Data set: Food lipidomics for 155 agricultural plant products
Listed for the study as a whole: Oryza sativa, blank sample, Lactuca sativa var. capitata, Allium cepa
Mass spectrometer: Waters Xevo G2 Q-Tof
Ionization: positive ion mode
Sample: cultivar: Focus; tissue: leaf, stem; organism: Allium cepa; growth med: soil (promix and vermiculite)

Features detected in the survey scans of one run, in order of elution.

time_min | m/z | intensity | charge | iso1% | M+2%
0.87 | 381.015 | 3.0e2 | - | - | -
0.87 | 113.097 | 2.8e2 | - | - | -
0.87 | 298.970 | 7.0e2 | - | - | -
0.87 | 550.993 | 4.3e2 | - | - | -
0.88 | 517.016 | 1.3e3 | 1 | 24 | -
0.88 | 422.955 | 4.2e2 | - | - | -
0.88 | 171.085 | 2.6e2 | - | - | -
0.88 | 266.999 | 1.3e3 | - | - | -
0.88 | 548.983 | 7.8e2 | - | - | -
0.88 | 413.310 | 3.8e2 | - | - | -
0.88 | 336.877 | 3.0e2 | - | - | -
0.89 | 325.233 | 1.3e3 | 1 | 32 | -
0.89 | 131.053 | 7.0e2 | - | - | -
0.89 | 518.032 | 5.7e2 | - | - | -
0.89 | 383.950 | 5.1e2 | - | - | -
0.89 | 191.056 | 3.5e2 | - | - | -
0.89 | 153.127 | 3.5e2 | - | - | -
0.89 | 545.038 | 2.8e2 | - | - | -
0.89 | 181.122 | 7.8e2 | - | - | -
0.89 | 144.981 | 6.8e2 | - | - | -
0.89 | 304.300 | 4.4e2 | - | - | -
0.89 | 249.196 | 4.0e2 | - | - | -
0.89 | 582.967 | 3.3e2 | - | - | -
0.89 | 334.870 | 3.0e2 | - | - | -
0.90 | 344.940 | 1.2e3 | - | - | -
0.90 | 578.977 | 7.7e2 | - | - | -
0.90 | 418.945 | 3.2e2 | - | - | -
0.91 | 494.346 | 5.4e2 | - | - | -
0.91 | 548.992 | 4.2e2 | - | - | -
0.92 | 235.029 | 8.4e2 | - | - | -
0.92 | 300.968 | 3.3e2 | - | - | -
0.93 | 436.291 | 8.3e2 | - | - | -
0.93 | 493.345 | 7.4e2 | - | - | -
0.93 | 220.171 | 7.0e2 | - | - | -
0.93 | 580.960 | 4.1e2 | - | - | -
0.93 | 537.007 | 2.5e2 | - | - | -
0.94 | 145.120 | 3.1e2 | - | - | -
0.94 | 580.993 | 3.0e2 | - | - | -
0.94 | 315.278 | 2.7e2 | - | - | -
0.95 | 314.268 | 1.3e3 | - | - | -
0.95 | 188.958 | 6.6e2 | - | - | -
0.95 | 388.980 | 5.1e2 | - | - | -
0.95 | 149.937 | 3.3e2 | - | - | -
0.95 | 147.931 | 8.8e2 | - | - | -
0.95 | 210.184 | 3.8e2 | - | - | -
0.95 | 739.416 | 2.9e2 | - | - | -
0.96 | 221.118 | 1.0e3 | - | - | -
0.96 | 273.176 | 4.7e2 | - | - | -
0.96 | 709.426 | 4.1e2 | - | - | -
0.96 | 391.282 | 3.8e2 | - | - | -
0.96 | 146.982 | 3.5e2 | - | - | -
0.96 | 241.203 | 3.0e2 | - | - | -
0.98 | 436.298 | 1.2e3 | 1 | 29 | -
0.98 | 277.178 | 5.5e2 | - | - | -
0.98 | 548.985 | 3.6e2 | - | - | -
0.99 | 548.992 | 3.6e2 | - | - | -
0.99 | 171.149 | 3.0e2 | - | - | -
1.00 | 294.209 | 1.1e3 | - | - | -
1.00 | 455.333 | 2.9e2 | - | - | -
1.01 | 129.038 | 4.8e2 | - | - | -
1.01 | 552.990 | 3.1e2 | - | - | -
1.02 | 197.001 | 5.1e2 | - | - | -
1.04 | 203.057 | 5.6e2 | - | - | -
1.04 | 391.267 | 4.1e2 | - | - | -
1.04 | 129.034 | 3.6e2 | - | - | -
1.04 | 207.158 | 3.0e2 | - | - | -
1.04 | 187.134 | 6.8e2 | - | - | -
1.05 | 149.026 | 4.2e2 | - | - | -
1.05 | 182.989 | 3.5e2 | - | - | -
1.05 | 129.042 | 2.8e2 | - | - | -
1.06 | 413.303 | 6.9e2 | - | - | -
1.06 | 327.234 | 5.3e2 | - | - | -
1.06 | 330.944 | 3.7e2 | - | - | -
1.06 | 519.030 | 3.5e2 | - | - | -
1.06 | 182.984 | 3.1e2 | - | - | -
1.06 | 314.265 | 5.1e2 | - | - | -
1.06 | 221.107 | 3.0e2 | - | - | -
1.06 | 115.058 | 3.8e2 | - | - | -
1.06 | 347.244 | 3.6e2 | - | - | -
1.07 | 420.958 | 4.0e2 | - | - | -
1.07 | 496.895 | 2.6e2 | - | - | -
1.07 | 309.218 | 5.7e2 | - | - | -
1.08 | 145.020 | 4.3e2 | - | - | -
1.08 | 347.235 | 6.6e2 | - | - | -
1.09 | 709.415 | 9.3e2 | - | - | -
1.09 | 170.129 | 5.2e2 | - | - | -
1.09 | 388.993 | 2.8e2 | - | - | -
1.10 | 188.958 | 9.1e2 | - | - | -
1.10 | 197.002 | 4.2e2 | - | - | -
1.11 | 404.982 | 6.3e2 | - | - | -
1.11 | 171.147 | 3.0e2 | - | - | -
1.11 | 190.960 | 4.7e2 | - | - | -
1.11 | 327.224 | 4.4e2 | - | - | -
1.11 | 376.919 | 4.2e2 | - | - | -
1.11 | 553.009 | 4.0e2 | - | - | -
1.12 | 298.972 | 8.2e2 | - | - | -
1.12 | 267.003 | 7.5e2 | - | - | -
1.12 | 131.055 | 4.8e2 | - | - | -
1.12 | 517.032 | 3.2e2 | - | - | -
1.12 | 551.992 | 2.9e2 | - | - | -
1.12 | 599.408 | 7.6e2 | - | - | -
1.12 | 190.957 | 7.1e2 | - | - | -
1.12 | 235.024 | 4.7e2 | - | - | -
1.12 | 298.196 | 4.6e2 | - | - | -
1.12 | 453.300 | 3.8e2 | - | - | -
1.13 | 203.058 | 3.8e2 | - | - | -
1.13 | 420.955 | 3.1e2 | - | - | -
1.14 | 347.246 | 3.2e2 | - | - | -
1.14 | 188.965 | 3.0e2 | - | - | -
1.14 | 266.999 | 9.7e2 | - | - | -
1.14 | 188.953 | 6.2e2 | - | - | -
1.14 | 309.230 | 4.3e2 | - | - | -
1.15 | 267.006 | 4.0e2 | - | - | -
1.15 | 187.133 | 3.4e2 | - | - | -
1.15 | 517.013 | 3.0e2 | - | - | -
1.15 | 388.994 | 2.9e2 | - | - | -
1.15 | 330.938 | 5.2e2 | - | - | -
1.16 | 155.976 | 4.0e2 | - | - | -
1.16 | 131.051 | 3.7e2 | - | - | -
1.16 | 316.323 | 3.6e2 | - | - | -
1.16 | 176.986 | 3.2e2 | - | - | -
1.16 | 182.986 | 3.0e2 | - | - | -
1.16 | 147.926 | 5.1e2 | - | - | -
1.16 | 298.970 | 5.0e2 | - | - | -
1.16 | 203.058 | 4.3e2 | - | - | -
1.16 | 235.171 | 4.1e2 | - | - | -
1.17 | 553.014 | 3.0e2 | - | - | -
1.17 | 145.015 | 2.8e2 | - | - | -
1.17 | 519.020 | 3.2e2 | - | - | -
1.18 | 136.954 | 3.5e2 | - | - | -
1.18 | 388.986 | 3.4e2 | - | - | -
1.18 | 269.198 | 4.3e2 | - | - | -
1.19 | 314.274 | 3.1e2 | - | - | -
1.19 | 171.085 | 2.6e2 | - | - | -
1.20 | 146.980 | 4.2e2 | - | - | -
1.20 | 131.051 | 3.6e2 | - | - | -
1.20 | 694.401 | 3.3e2 | - | - | -
1.20 | 633.409 | 2.9e2 | - | - | -
1.20 | 417.018 | 2.8e2 | - | - | -
1.20 | 642.921 | 2.6e2 | - | - | -
1.20 | 332.932 | 2.6e2 | - | - | -
1.20 | 309.216 | 6.3e2 | - | - | -
1.20 | 170.132 | 5.8e2 | - | - | -
1.20 | 196.997 | 4.8e2 | - | - | -
1.20 | 315.266 | 3.0e2 | - | - | -
1.21 | 326.144 | 9.4e2 | - | - | -
1.21 | 200.202 | 7.4e2 | - | - | -
1.21 | 118.087 | 4.6e2 | - | - | -
1.21 | 373.256 | 2.6e2 | - | - | -
1.21 | 311.107 | 1.1e3 | - | - | -
1.21 | 600.416 | 4.6e2 | - | - | -
1.21 | 115.061 | 2.7e2 | - | - | -
1.21 | 617.423 | 2.7e2 | - | - | -
1.21 | 415.014 | 2.6e2 | - | - | -
1.22 | 327.227 | 3.1e2 | - | - | -
1.22 | 312.116 | 2.8e2 | - | - | -
1.22 | 374.913 | 1.3e3 | - | - | -
1.22 | 388.982 | 3.5e2 | - | - | -
1.22 | 171.149 | 2.6e2 | - | - | -
1.23 | 331.101 | 7.0e2 | - | - | -
1.23 | 207.052 | 7.4e2 | - | - | -
1.23 | 267.173 | 5.2e2 | - | - | -
1.23 | 316.319 | 3.7e2 | - | - | -
1.24 | 113.043 | 8.3e2 | - | - | -
1.24 | 420.952 | 2.8e2 | - | - | -
1.24 | 311.119 | 9.8e2 | - | - | -
1.24 | 118.084 | 4.4e2 | - | - | -
1.24 | 266.992 | 4.4e2 | - | - | -
1.24 | 191.059 | 4.3e2 | - | - | -
1.25 | 310.122 | 1.5e3 | - | - | -
1.25 | 314.268 | 7.8e2 | - | - | -
1.25 | 267.002 | 3.9e2 | - | - | -
1.25 | 203.056 | 3.5e2 | - | - | -
1.25 | 155.972 | 4.4e2 | - | - | -
1.25 | 145.014 | 2.7e2 | - | - | -
1.26 | 383.258 | 8.8e2 | - | - | -
1.26 | 209.083 | 6.3e2 | - | - | -
1.26 | 167.036 | 2.8e2 | - | - | -
1.26 | 170.132 | 5.3e2 | - | - | -
1.27 | 205.083 | 1.4e3 | 1 | 13 | -
1.27 | 518.321 | 6.4e2 | - | - | -
1.27 | 181.124 | 3.9e2 | - | - | -
1.27 | 269.211 | 2.7e2 | - | - | -
1.27 | 207.049 | 8.6e2 | - | - | -
1.27 | 311.115 | 8.4e2 | 1 | 27 | -
1.27 | 300.991 | 7.3e2 | - | - | -
1.27 | 190.958 | 6.7e2 | - | - | -
1.27 | 599.411 | 5.5e2 | - | - | -
1.27 | 298.972 | 3.2e2 | - | - | -
1.27 | 199.168 | 3.1e2 | - | - | -
1.27 | 269.190 | 2.8e2 | - | - | -
1.28 | 209.081 | 7.2e2 | - | - | -
1.28 | 187.130 | 3.8e2 | - | - | -
1.28 | 332.274 | 5.8e2 | - | - | -
1.28 | 296.257 | 2.6e2 | - | - | -
1.29 | 340.165 | 3.1e2 | - | - | -
1.29 | 118.086 | 5.9e2 | - | - | -
1.30 | 205.086 | 1.1e3 | - | - | -
1.30 | 149.931 | 7.9e2 | - | - | -
1.30 | 139.045 | 4.1e2 | - | - | -
1.30 | 150.031 | 3.5e2 | - | - | -
1.30 | 181.123 | 3.8e2 | - | - | -
1.30 | 383.258 | 8.5e2 | 1 | 35 | -
1.31 | 188.959 | 9.2e2 | - | - | -
1.31 | 171.150 | 4.0e2 | - | - | -
1.31 | 519.329 | 2.6e2 | - | - | -
1.32 | 298.272 | 4.1e2 | - | - | -
1.32 | 618.420 | 3.8e2 | - | - | -
1.32 | 197.005 | 3.3e2 | - | - | -
1.33 | 216.032 | 2.6e2 | - | - | -
1.33 | 268.194 | 3.5e2 | - | - | -
1.33 | 197.001 | 3.6e2 | - | - | -
1.34 | 146.979 | 3.4e2 | - | - | -
1.35 | 144.982 | 8.7e2 | - | - | -
1.35 | 146.983 | 3.2e2 | - | - | -
1.36 | 207.160 | 3.1e2 | - | - | -
1.36 | 149.924 | 6.1e2 | - | - | -
1.36 | 342.303 | 4.2e2 | - | - | -
1.36 | 155.976 | 2.8e2 | - | - | -
1.37 | 144.987 | 4.9e2 | - | - | -
1.37 | 131.053 | 2.6e2 | - | - | -
1.37 | 316.272 | 3.3e2 | - | - | -
1.38 | 601.423 | 5.4e2 | 1 | 54 | -
1.39 | 139.050 | 4.6e2 | - | - | -
1.39 | 618.431 | 4.2e2 | - | - | -
1.39 | 149.027 | 3.7e2 | - | - | -
1.39 | 136.953 | 3.4e2 | - | - | -
1.40 | 599.412 | 6.2e2 | 1 | 55 | -
1.40 | 146.978 | 4.9e2 | - | - | -
1.41 | 170.129 | 6.9e2 | - | - | -
1.41 | 534.908 | 3.9e2 | - | - | -
1.42 | 149.929 | 5.9e2 | - | - | -
1.42 | 181.123 | 2.7e2 | - | - | -
1.43 | 599.396 | 6.7e2 | - | - | -
1.43 | 187.131 | 3.7e2 | - | - | -
1.43 | 171.146 | 3.2e2 | - | - | -
1.43 | 538.904 | 2.6e2 | - | - | -
1.44 | 277.217 | 4.2e2 | - | - | -
1.44 | 190.957 | 8.3e2 | - | - | -
1.44 | 118.083 | 3.9e2 | - | - | -
1.45 | 1017.049 | 6.9e2 | - | - | -
1.45 | 170.131 | 4.9e2 | - | - | -
1.46 | 536.914 | 1.1e3 | - | - | -
1.47 | 832.613 | 3.2e2 | - | - | -
1.48 | 182.983 | 6.8e2 | - | - | -
1.48 | 280.267 | 5.6e2 | - | - | -
1.48 | 136.950 | 3.6e2 | - | - | -
1.48 | 600.416 | 3.2e2 | - | - | -
1.49 | 221.153 | 5.7e2 | - | - | -
1.49 | 534.918 | 5.2e2 | - | - | -
1.49 | 537.295 | 4.1e2 | - | - | -
1.49 | 317.284 | 3.2e2 | - | - | -
1.49 | 335.249 | 2.6e2 | - | - | -
1.49 | 533.353 | 2.6e2 | - | - | -
1.50 | 187.137 | 3.6e2 | - | - | -
1.50 | 241.201 | 3.3e2 | - | - | -
1.51 | 149.932 | 7.2e2 | - | - | -
1.51 | 298.967 | 3.1e2 | - | - | -
1.52 | 129.101 | 2.6e2 | - | - | -
1.53 | 618.416 | 5.3e2 | - | - | -
1.53 | 170.129 | 5.3e2 | - | - | -
1.53 | 146.979 | 2.9e2 | - | - | -
1.53 | 181.121 | 2.8e2 | - | - | -
1.54 | 197.000 | 4.2e2 | - | - | -
1.54 | 131.055 | 3.3e2 | - | - | -
1.54 | 188.959 | 5.8e2 | - | - | -
1.54 | 655.411 | 3.9e2 | - | - | -
1.54 | 617.415 | 3.6e2 | - | - | -
1.54 | 207.162 | 5.7e2 | - | - | -
1.54 | 490.946 | 3.3e2 | - | - | -
1.54 | 602.418 | 3.1e2 | - | - | -
1.55 | 584.413 | 9.9e2 | - | - | -
1.55 | 532.354 | 6.8e2 | - | - | -
1.55 | 342.217 | 5.5e2 | - | - | -
1.55 | 317.288 | 4.6e2 | - | - | -
1.55 | 144.984 | 4.0e2 | - | - | -
1.56 | 144.981 | 6.8e2 | - | - | -
1.56 | 534.911 | 6.8e2 | - | - | -
1.56 | 171.150 | 3.2e2 | - | - | -
1.56 | 261.219 | 7.6e2 | - | - | -
1.56 | 537.308 | 3.5e2 | - | - | -
1.56 | 219.175 | 3.0e2 | - | - | -
1.57 | 463.308 | 4.2e2 | - | - | -
1.57 | 131.052 | 4.2e2 | - | - | -
1.57 | 536.923 | 3.6e2 | - | - | -
1.57 | 490.934 | 5.0e2 | - | - | -
1.57 | 784.438 | 3.2e2 | - | - | -
1.58 | 301.217 | 6.5e2 | - | - | -
1.58 | 300.292 | 3.2e2 | - | - | -
1.59 | 601.421 | 9.8e2 | - | - | -
1.59 | 599.398 | 5.1e2 | - | - | -
1.59 | 181.123 | 3.5e2 | - | - | -
1.59 | 241.205 | 3.2e2 | - | - | -
1.59 | 600.426 | 2.6e2 | - | - | -
1.59 | 522.345 | 4.7e2 | - | - | -
1.59 | 118.086 | 4.2e2 | - | - | -
1.60 | 655.394 | 4.6e2 | - | - | -
1.60 | 170.127 | 5.7e2 | - | - | -
1.60 | 146.982 | 3.5e2 | - | - | -
1.60 | 585.431 | 3.1e2 | - | - | -
1.60 | 284.329 | 2.9e2 | - | - | -
1.61 | 618.432 | 5.4e2 | - | - | -
1.61 | 404.242 | 4.6e2 | - | - | -
1.61 | 536.914 | 3.0e2 | - | - | -
1.61 | 169.089 | 2.6e2 | - | - | -
1.62 | 267.001 | 5.8e2 | - | - | -
1.62 | 273.099 | 4.5e2 | - | - | -
1.62 | 425.212 | 3.4e2 | - | - | -
1.62 | 538.906 | 2.8e2 | - | - | -
1.63 | 478.286 | 9.5e2 | - | - | -
1.63 | 584.410 | 8.2e2 | 1 | 39 | -
1.63 | 273.096 | 7.9e2 | - | - | -
1.63 | 217.039 | 3.6e2 | - | - | -
1.63 | 600.404 | 2.9e2 | - | - | -
1.63 | 584.421 | 1.1e3 | - | - | -
1.63 | 361.222 | 4.9e2 | - | - | -
1.63 | 284.334 | 4.3e2 | - | - | -
1.63 | 425.220 | 3.6e2 | - | - | -
1.64 | 691.449 | 3.4e2 | - | - | -
1.64 | 329.160 | 1.3e3 | - | - | -
1.64 | 318.291 | 7.0e2 | - | - | -
1.64 | 602.426 | 5.8e2 | - | - | -
1.64 | 619.428 | 4.4e2 | - | - | -
1.64 | 328.286 | 3.9e2 | - | - | -
1.64 | 585.432 | 3.7e2 | - | - | -
1.65 | 144.977 | 8.0e2 | - | - | -
1.65 | 344.322 | 7.3e2 | - | - | -
1.65 | 602.419 | 6.9e2 | - | - | -
1.65 | 187.137 | 2.6e2 | - | - | -
1.65 | 655.400 | 3.3e2 | - | - | -
1.65 | 388.988 | 2.7e2 | - | - | -
1.66 | 188.957 | 6.8e2 | - | - | -
1.66 | 649.403 | 4.9e2 | - | - | -
1.66 | 655.433 | 3.5e2 | 1 | 49 | -
1.66 | 318.298 | 9.4e2 | - | - | -
1.66 | 188.961 | 5.8e2 | - | - | -
1.66 | 616.402 | 3.7e2 | - | - | -
1.67 | 344.316 | 1.2e3 | - | - | -
1.67 | 144.982 | 7.1e2 | - | - | -
1.67 | 113.044 | 4.9e2 | - | - | -
1.67 | 187.131 | 3.2e2 | - | - | -
1.67 | 303.309 | 2.9e2 | - | - | -
1.68 | 188.954 | 5.7e2 | - | - | -
1.68 | 129.100 | 3.1e2 | - | - | -
1.68 | 314.940 | 7.2e2 | - | - | -
1.68 | 342.296 | 4.1e2 | - | - | -
1.68 | 149.025 | 3.0e2 | - | - | -
1.69 | 583.403 | 1.0e3 | - | - | -
1.69 | 584.407 | 6.7e2 | 1 | 39 | -
1.69 | 199.173 | 4.1e2 | - | - | -
1.70 | 302.304 | 1.5e3 | - | - | -
1.70 | 655.416 | 4.7e2 | - | - | -
1.70 | 188.962 | 5.0e2 | - | - | -
1.70 | 482.376 | 3.5e2 | - | - | -
1.71 | 146.980 | 3.7e2 | - | - | -
1.71 | 538.342 | 3.3e2 | - | - | -
1.71 | 144.985 | 5.9e2 | - | - | -
1.71 | 171.145 | 4.0e2 | - | - | -
1.71 | 298.976 | 3.5e2 | - | - | -
1.71 | 505.316 | 3.0e2 | - | - | -
1.71 | 149.024 | 4.4e2 | - | - | -
1.71 | 267.007 | 4.3e2 | - | - | -
1.72 | 619.430 | 6.9e2 | 1 | 59 | -
1.72 | 190.960 | 6.6e2 | - | - | -
1.72 | 410.280 | 3.8e2 | - | - | -
1.72 | 568.893 | 3.7e2 | - | - | -
1.73 | 147.931 | 1.0e3 | - | - | -
1.73 | 275.151 | 8.4e2 | - | - | -
1.73 | 326.382 | 7.5e2 | - | - | -
1.73 | 538.363 | 5.8e2 | - | - | -
1.73 | 267.002 | 5.2e2 | - | - | -
1.73 | 326.376 | 7.7e2 | - | - | -
1.73 | 187.129 | 4.4e2 | - | - | -
1.74 | 691.433 | 2.8e2 | - | - | -
1.74 | 1017.305 | 1.1e3 | - | - | -
1.74 | 1016.808 | 5.2e2 | 1 | 56 | -
1.74 | 600.479 | 2.7e2 | - | - | -
1.74 | 599.419 | 2.6e2 | - | - | -
1.74 | 275.166 | 1.1e3 | 1 | 24 | -
1.74 | 391.280 | 5.6e2 | - | - | -
1.74 | 602.433 | 5.2e2 | - | - | -
1.74 | 633.431 | 4.3e2 | - | - | -
1.74 | 1016.568 | 4.0e2 | - | - | -
1.74 | 113.041 | 2.8e2 | - | - | -
1.74 | 700.453 | 2.8e2 | - | - | -
1.75 | 618.439 | 9.2e2 | - | - | -
1.75 | 616.409 | 4.7e2 | - | - | -
1.75 | 170.123 | 4.6e2 | - | - | -
1.75 | 199.168 | 4.1e2 | - | - | -
1.75 | 556.450 | 4.0e2 | - | - | -
1.75 | 700.433 | 2.8e2 | - | - | -
1.75 | 1017.535 | 2.6e2 | - | - | -
1.76 | 367.266 | 9.6e2 | 1 | 24 | -
1.76 | 226.153 | 4.9e2 | - | - | -
1.76 | 1017.777 | 3.7e2 | - | - | -
1.76 | 1355.762 | 3.1e2 | - | - | -
1.77 | 349.253 | 1.3e3 | - | - | -
1.77 | 174.127 | 1.0e3 | - | - | -
1.77 | 546.367 | 1.0e3 | - | - | -
1.77 | 603.414 | 5.4e2 | - | - | -
